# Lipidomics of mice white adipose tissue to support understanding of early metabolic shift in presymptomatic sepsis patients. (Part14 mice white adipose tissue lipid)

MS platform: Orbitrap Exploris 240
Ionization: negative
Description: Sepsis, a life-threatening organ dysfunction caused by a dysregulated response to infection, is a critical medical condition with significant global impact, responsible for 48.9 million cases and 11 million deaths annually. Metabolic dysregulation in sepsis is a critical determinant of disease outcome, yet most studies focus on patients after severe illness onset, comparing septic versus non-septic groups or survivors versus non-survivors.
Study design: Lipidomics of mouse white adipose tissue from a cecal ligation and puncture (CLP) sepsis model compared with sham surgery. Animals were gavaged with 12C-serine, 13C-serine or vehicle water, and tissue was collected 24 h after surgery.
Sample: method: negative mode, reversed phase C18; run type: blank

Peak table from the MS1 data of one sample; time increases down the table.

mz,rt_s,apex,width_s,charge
742.656,884,3.7e4,3,-
515.114,884,3.4e4,17,-
705.820,884,2.9e4,34,-
609.593,884,2.8e4,5,-
331.979,884,2.7e4,52,-
400.783,885,2.9e4,82,-
523.850,885,2.6e4,55,-
326.946,885,2.3e4,34,-
770.800,885,2.3e4,4,-
396.891,885,2.2e4,15,-
461.159,885,2.6e4,22,-
638.833,885,2.5e4,43,-
356.910,885,2.4e4,59,-
734.308,885,2.3e4,10,-
565.281,885,2.2e4,8,-
702.809,886,2.4e4,7,-
660.825,886,2.4e4,24,-
265.904,887,2.6e4,26,-
718.786,887,2.4e4,6,-
227.931,887,2.3e4,36,-
784.404,888,5.5e4,5,-
794.432,888,4.0e4,4,-
733.310,888,3.8e4,13,-
722.279,888,3.2e4,36,-
796.430,888,2.6e4,4,-
559.818,888,2.3e4,64,-
438.874,889,2.6e4,22,-
884.482,889,2.3e4,9,-
593.122,889,2.3e4,11,-
570.846,889,2.3e4,23,-
473.851,889,2.2e4,7,-
793.657,889,4.9e4,3,-
524.849,889,3.0e4,5,-
592.837,889,2.3e4,11,-
322.872,889,2.3e4,15,-
363.941,890,3.5e4,8,-
364.940,890,2.8e4,17,-
653.809,890,2.4e4,9,-
479.869,890,2.2e4,17,-
588.826,891,2.5e4,66,-
420.068,891,2.3e4,37,-
626.583,892,5.6e4,3,-
599.565,892,5.2e4,3,-
825.414,892,3.7e4,3,-
506.861,892,2.4e4,25,-
782.688,892,2.3e4,5,-
724.800,892,2.3e4,4,-
443.865,892,2.3e4,21,-
527.869,893,3.0e4,6,-
456.879,893,2.8e4,9,-
293.885,893,2.7e4,11,-
312.875,893,2.3e4,8,-
741.342,893,2.3e4,20,-
786.842,895,3.7e4,39,-
646.855,895,2.6e4,5,-
726.661,896,3.1e4,7,-
243.947,896,2.5e4,40,-
322.872,896,2.3e4,3,-
756.671,897,5.2e4,5,-
757.675,897,4.2e4,5,-
614.774,897,2.3e4,16,-
746.642,897,2.3e4,5,-
313.164,897,2.2e4,9,-
387.875,897,2.9e4,33,-
497.846,897,2.7e4,21,-
776.813,897,2.3e4,4,-
776.571,898,3.4e4,4,-
631.820,898,3.0e4,38,-
702.809,898,2.4e4,7,-
295.955,898,2.3e4,16,-
331.979,899,2.3e4,51,-
724.802,900,2.4e4,12,-
699.807,901,2.7e4,21,-
447.144,902,2.8e4,18,-
447.922,904,2.3e4,32,-
721.415,904,3.3e4,41,-
525.144,904,2.4e4,14,-
434.893,905,2.2e4,22,-
696.651,906,2.5e4,13,-
422.230,906,2.4e4,25,-
262.892,906,2.6e4,27,-
757.670,906,2.4e4,18,-
213.870,906,2.4e4,4,-
740.677,908,5.0e4,8,1
730.648,908,2.5e4,4,-
659.824,908,2.4e4,35,-
378.276,908,2.4e4,22,-
272.959,910,3.0e4,53,-
770.688,910,2.5e4,8,1
337.206,911,2.2e4,11,-
740.339,912,3.5e4,30,-
742.338,912,2.4e4,13,-
285.853,912,2.4e4,18,-
660.826,912,2.3e4,11,-
325.906,912,2.2e4,28,-
763.576,913,3.3e4,63,-
627.806,913,2.4e4,21,-
656.885,914,2.9e4,63,-
375.877,916,2.5e4,67,-
246.892,916,2.2e4,5,-
574.849,918,2.2e4,4,-
877.662,918,2.3e4,9,-
661.841,919,2.4e4,10,-
360.857,920,2.4e4,5,-
754.693,920,2.8e4,15,-
458.129,920,2.6e4,22,-
702.810,920,2.6e4,35,-
614.774,920,2.2e4,11,-
784.704,921,3.8e4,6,-
589.839,921,2.6e4,49,-
546.182,921,2.6e4,5,-
625.802,921,2.2e4,5,-
636.824,922,2.6e4,20,-
774.675,923,2.6e4,7,-
662.831,923,2.6e4,8,-
878.665,923,2.4e4,13,-
734.829,924,2.9e4,100,-
209.080,924,2.7e4,61,-
459.882,924,2.2e4,5,-
560.886,924,3.8e4,57,-
517.112,924,3.1e4,75,-
262.892,924,2.6e4,19,-
525.866,925,2.3e4,50,-
293.884,926,2.6e4,37,-
877.662,926,2.4e4,9,-
317.892,927,2.6e4,61,-
203.844,928,2.9e4,34,-
265.904,928,2.7e4,40,-
708.764,928,2.2e4,5,-
275.906,929,3.9e4,125,-
633.822,929,3.0e4,27,-
699.806,929,2.6e4,11,-
458.129,929,2.5e4,11,-
785.704,929,3.2e4,16,-
724.801,929,3.2e4,4,-
434.892,929,3.1e4,20,-
562.149,929,2.3e4,5,-
326.945,929,2.2e4,32,-
462.879,930,3.7e4,24,-
317.951,930,2.5e4,44,-
469.869,930,2.3e4,5,-
724.682,931,3.2e4,13,1
568.837,931,2.3e4,38,-
656.813,931,2.2e4,15,-
363.942,931,2.2e4,23,-
695.793,932,2.4e4,34,-
552.822,932,2.3e4,5,-
322.904,933,3.9e4,86,-
758.678,933,3.1e4,7,-
478.799,933,2.3e4,19,-
217.850,933,2.3e4,13,-
309.870,933,2.3e4,6,-
525.144,933,2.2e4,18,-
565.281,933,2.5e4,8,-
763.780,934,2.7e4,7,-
358.860,935,3.1e4,17,-
500.850,935,2.7e4,26,-
302.899,935,2.6e4,40,-
506.861,935,2.5e4,4,-
250.145,937,3.1e4,54,-
204.980,937,2.8e4,26,-
594.842,937,2.8e4,26,-
773.808,937,2.2e4,26,-
246.892,937,2.2e4,16,-
627.805,937,3.1e4,8,-
355.158,937,2.8e4,130,-
653.810,937,2.5e4,11,-
475.886,937,2.4e4,9,-
391.886,938,3.1e4,17,-
491.830,938,2.5e4,11,-
453.867,938,2.2e4,17,-
295.955,939,2.8e4,87,-
574.849,939,2.5e4,14,-
854.829,939,2.3e4,20,-
426.848,939,2.2e4,7,-
443.865,939,2.8e4,53,-
326.904,939,2.8e4,78,-
585.822,939,2.2e4,15,-
552.822,940,2.8e4,12,-
884.482,941,2.8e4,67,-
400.783,941,2.6e4,38,-
383.143,941,2.5e4,13,-
459.883,941,2.3e4,19,-
353.200,941,2.2e4,61,-
265.850,941,2.3e4,40,-
298.156,942,2.6e4,56,-
274.960,942,2.6e4,14,-
444.891,942,2.6e4,28,-
620.220,942,2.3e4,5,-
236.929,943,3.2e4,11,-
315.041,943,2.6e4,45,-
785.701,943,2.3e4,8,-
894.512,943,2.9e4,17,-
588.826,943,2.9e4,7,-
783.728,943,2.3e4,3,-
776.814,943,2.2e4,3,-
727.813,944,2.8e4,5,-
886.481,944,2.6e4,51,-
378.276,944,2.3e4,7,-
885.485,944,2.2e4,17,-
656.813,945,2.2e4,23,-
812.733,945,2.7e4,5,-
782.723,946,3.8e4,9,-
523.850,946,2.9e4,17,-
362.874,946,2.5e4,4,-
562.823,946,2.4e4,24,-
381.858,946,2.4e4,15,-
290.873,946,2.3e4,12,-
375.878,947,2.7e4,21,-
503.881,947,2.6e4,26,-
458.866,948,2.3e4,7,-
293.885,948,2.2e4,15,-
344.135,949,2.3e4,38,-
438.874,949,2.3e4,67,-
525.144,950,3.2e4,9,-
594.842,950,3.0e4,28,-
252.916,950,2.4e4,30,-
466.161,950,2.3e4,14,-
802.816,951,2.7e4,14,-
387.875,951,2.8e4,20,-
699.806,951,2.8e4,18,-
696.861,951,2.2e4,23,-
556.875,951,2.2e4,6,-
534.155,952,2.2e4,4,-
316.887,952,2.2e4,7,-
760.774,953,2.3e4,7,-
752.713,953,4.5e4,9,1
356.910,954,2.2e4,27,-
786.711,955,3.6e4,8,-
873.610,955,2.8e4,67,-
773.808,955,2.6e4,17,-
714.843,955,2.6e4,15,-
724.802,955,2.3e4,25,-
894.511,956,2.9e4,14,1
886.480,956,2.8e4,11,-
628.251,956,2.3e4,11,-
458.866,957,2.2e4,18,-
878.664,957,2.7e4,12,1
621.859,957,2.5e4,14,-
730.310,957,2.2e4,13,2
463.896,958,4.6e4,84,-
274.960,958,2.2e4,18,-
489.830,958,2.3e4,21,-
806.625,959,3.7e4,55,1
627.806,959,2.2e4,8,-
412.809,960,2.4e4,20,-
459.884,960,3.0e4,14,-
305.900,960,2.7e4,27,-
525.144,960,2.2e4,12,-
491.830,962,2.3e4,34,-
342.825,962,2.5e4,20,-
920.712,962,2.3e4,9,-
363.942,963,2.9e4,88,-
810.755,963,2.8e4,6,-
589.840,963,2.5e4,25,-
574.848,963,2.2e4,24,-
494.835,963,2.2e4,11,-
766.729,964,3.4e4,7,-
262.893,965,2.6e4,22,-
562.150,965,2.2e4,9,-
695.791,965,2.2e4,23,-
420.899,966,2.3e4,55,-
458.129,966,2.8e4,32,-
792.789,966,2.2e4,18,-
234.912,967,3.3e4,130,-
322.872,967,2.5e4,48,-
636.825,968,2.6e4,41,-
630.809,968,2.3e4,17,-
299.905,968,2.3e4,10,-
702.810,968,2.6e4,21,-
410.162,968,2.4e4,37,-
500.141,969,3.1e4,40,-
659.824,969,2.8e4,55,-
854.829,969,2.6e4,16,-
375.877,969,2.2e4,12,-
725.813,970,2.8e4,7,-
432.864,970,2.6e4,39,-
230.900,971,2.4e4,63,-
443.865,972,3.9e4,17,-
506.861,972,2.5e4,47,-
619.223,972,2.7e4,50,-
227.967,972,2.6e4,26,-
657.827,972,2.4e4,18,-
780.744,974,5.0e4,5,1
780.826,974,3.6e4,9,-
366.874,974,2.6e4,10,-
498.848,974,3.0e4,11,-
478.390,974,2.9e4,36,-
425.865,975,2.8e4,9,-
400.783,976,2.6e4,9,-
627.805,976,2.4e4,14,-
326.946,976,2.3e4,7,-
257.919,976,2.2e4,14,-
225.798,977,2.4e4,6,-
854.828,977,2.4e4,17,-
434.892,977,2.2e4,25,-
375.877,977,2.2e4,26,-
366.905,978,3.3e4,11,-
437.893,978,2.4e4,8,-
306.937,978,2.2e4,7,-
318.937,978,5.2e4,70,-
563.834,978,2.9e4,19,-
387.875,978,2.8e4,43,-
583.889,978,2.3e4,4,-
735.843,979,2.6e4,4,-
730.818,980,2.9e4,17,-
776.813,980,2.7e4,28,-
228.963,981,3.0e4,107,-
835.615,981,2.5e4,9,-
366.875,982,2.3e4,13,-
794.760,982,2.3e4,5,-
358.860,982,3.2e4,42,-
438.874,982,2.9e4,32,-
589.840,982,2.9e4,34,-
828.763,982,2.8e4,3,-
805.624,982,2.8e4,11,-
466.161,982,2.5e4,18,-
779.825,982,2.3e4,7,-
430.860,982,2.2e4,20,-
391.897,983,4.2e4,5,-
200.940,983,2.7e4,43,-
581.527,983,2.3e4,12,-
725.812,984,2.5e4,7,-
673.874,984,2.4e4,28,-
559.818,984,2.3e4,9,-
311.944,984,3.8e4,123,-
344.135,984,2.6e4,14,-
412.809,984,2.3e4,8,-
485.885,985,2.3e4,24,-
802.816,985,2.3e4,14,-
585.823,986,2.7e4,4,-
634.822,986,2.6e4,10,-
734.829,987,3.2e4,134,-
369.127,987,2.3e4,28,-
341.109,988,2.3e4,22,-
721.798,989,3.3e4,11,-
760.776,989,2.9e4,72,-
656.813,989,2.4e4,12,-
701.809,989,2.4e4,16,-
396.891,989,2.4e4,10,-
275.824,990,3.8e4,7,-
232.932,990,3.5e4,7,-
368.906,990,3.4e4,6,-
283.856,990,3.2e4,31,-
201.802,990,3.2e4,25,-
254.924,990,2.2e4,7,-
273.827,991,3.2e4,22,-
945.649,991,4.0e4,22,-
808.774,991,3.2e4,10,1
296.951,991,2.6e4,37,-
331.979,991,2.3e4,14,-
500.784,992,4.1e4,18,-
705.821,992,3.4e4,102,-
539.787,992,2.9e4,5,-
206.994,992,2.9e4,67,-
342.824,992,2.6e4,20,-
686.774,992,2.2e4,5,-
458.129,993,2.6e4,22,-
361.888,993,2.2e4,14,-
399.927,993,2.2e4,6,-
402.885,993,2.7e4,87,-
299.905,993,2.3e4,22,-
227.931,993,2.3e4,20,-
879.664,994,2.9e4,32,-
620.809,994,2.5e4,11,-
320.875,995,3.9e4,11,-
317.965,995,2.9e4,74,-
425.865,995,2.8e4,51,-
400.783,995,2.7e4,16,-
356.910,995,2.3e4,15,-
304.869,995,2.3e4,26,-
557.834,995,4.7e4,12,-
780.825,995,2.9e4,19,-
412.809,995,2.5e4,14,-
525.143,997,2.8e4,11,-
618.786,997,2.5e4,12,-
987.696,997,3.1e4,18,-
225.798,997,2.8e4,26,-
458.866,997,2.6e4,38,-
634.822,997,2.5e4,14,-
383.189,997,2.3e4,8,-
434.893,998,2.5e4,18,-
735.844,999,2.6e4,15,-
779.824,999,2.5e4,9,-
627.806,999,2.2e4,10,-
495.847,1000,2.8e4,22,-
322.872,1001,2.2e4,26,-
523.850,1001,2.8e4,49,-
259.897,1001,2.4e4,76,-
489.214,1001,2.3e4,22,-
388.891,1002,3.0e4,19,-
449.312,1002,2.2e4,11,-
556.874,1003,2.8e4,32,-
264.934,1003,2.6e4,9,-
399.927,1003,2.2e4,5,-
698.798,1003,2.3e4,7,-
443.865,1003,2.2e4,8,-
218.934,1004,2.4e4,13,-
730.818,1004,2.3e4,16,-
262.893,1004,2.3e4,35,-
